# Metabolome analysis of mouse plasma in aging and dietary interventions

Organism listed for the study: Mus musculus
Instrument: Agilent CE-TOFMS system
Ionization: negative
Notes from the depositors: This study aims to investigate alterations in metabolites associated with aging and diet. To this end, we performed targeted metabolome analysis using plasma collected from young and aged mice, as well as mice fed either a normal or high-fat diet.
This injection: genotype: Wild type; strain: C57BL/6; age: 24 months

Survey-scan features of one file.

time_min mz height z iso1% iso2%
20.07 119.791 1.0e4 - - -
20.07 60.230 6.7e3 - - -
20.07 60.664 3.3e3 - - -
20.07 122.048 3.0e3 - - -
20.07 60.886 2.8e3 - - -
20.07 77.994 2.8e3 - - -
20.08 58.942 4.6e3 - - -
20.08 92.192 3.8e3 - - -
20.08 61.610 1.8e3 - - -
20.09 59.771 1.1e4 - - -
20.10 61.519 1.8e3 - - -
20.11 60.113 8.9e3 - - -
20.11 61.789 1.6e3 - - -
20.13 118.364 2.2e3 - - -
20.13 144.992 1.5e3 - - -
20.13 122.107 1.5e3 - - -
20.14 60.089 1.0e4 - - -
20.14 60.122 9.2e3 - - -
20.14 60.692 3.4e3 - - -
20.15 120.474 4.7e3 - - -
20.15 60.447 4.4e3 - - -
20.15 60.723 3.1e3 - - -
20.15 121.716 1.8e3 - - -
20.15 106.022 1.7e3 - - -
20.15 61.738 1.6e3 - - -
20.16 60.864 2.7e3 - - -
20.17 60.964 2.7e3 - - -
20.19 155.005 1.5e3 - - -
20.20 60.131 8.9e3 - - -
20.20 118.985 1.9e3 - - -
20.22 60.149 7.5e3 - - -
20.22 118.972 2.0e3 - - -
20.22 118.928 1.9e3 - - -
20.23 682.022 2.1e3 - - -
20.23 121.741 1.6e3 - - -
20.23 61.821 1.5e3 - - -
20.24 59.771 1.1e4 - - -
20.24 60.325 5.4e3 - - -
20.24 61.323 2.1e3 - - -
20.24 118.554 2.0e3 - - -
20.24 106.022 1.7e3 - - -
20.25 61.091 3.2e3 - - -
20.26 61.469 1.8e3 - - -
20.26 61.784 1.6e3 - - -
20.28 60.520 4.1e3 - - -
20.28 60.945 2.8e3 - - -
20.28 666.025 1.4e3 - - -
20.28 683.011 1.4e3 - - -
20.29 60.090 1.0e4 - - -
20.29 59.838 9.6e3 - - -
20.29 58.839 4.6e3 - - -
20.29 58.643 4.0e3 - - -
20.29 60.610 3.9e3 - - -
20.30 59.955 7.9e3 - - -
20.30 60.547 4.0e3 - - -
20.30 91.038 2.4e3 - - -
20.30 137.044 1.7e3 - - -
20.30 77.023 1.6e3 - - -
20.32 60.167 7.3e3 - - -
20.32 121.561 1.8e3 - - -
20.33 194.984 1.6e3 - - -
20.34 120.812 3.0e3 - - -
20.34 61.647 1.7e3 - - -
20.36 58.768 4.7e3 - - -
20.36 120.793 3.1e3 - - -
20.37 60.185 7.2e3 - - -
20.37 123.994 2.0e3 - - -
20.37 96.970 1.6e3 - - -
20.38 92.270 2.7e3 - - -
20.38 118.414 2.1e3 - - -
20.39 60.122 9.5e3 - - -
20.39 61.940 1.4e3 - - -
20.39 92.560 1.4e3 - - -
20.40 92.134 7.6e3 - - -
20.42 92.214 3.4e3 - - -
20.42 118.364 2.1e3 - - -
20.43 120.819 3.0e3 - - -
20.43 121.600 2.0e3 - - -
20.44 120.448 4.6e3 - - -
20.45 120.569 4.0e3 - - -
20.45 121.138 3.0e3 - - -
20.45 118.054 2.1e3 - - -
20.45 118.617 1.9e3 - - -
20.45 121.960 1.4e3 - - -
20.47 120.192 8.1e3 - - -
20.47 60.447 4.5e3 - - -
20.47 122.038 2.9e3 - - -
20.47 60.950 2.7e3 - - -
20.47 106.022 1.6e3 - - -
20.48 117.947 1.5e3 - - -
20.49 60.149 8.0e3 - - -
20.49 60.208 6.5e3 - - -
20.49 120.276 6.0e3 - - -
20.50 155.005 1.5e3 - - -
20.52 118.680 1.9e3 - - -
20.53 59.983 1.2e4 - - -
20.53 120.633 3.7e3 - - -
20.53 118.092 2.1e3 - - -
20.53 121.869 1.6e3 - - -
20.54 58.973 4.3e3 - - -
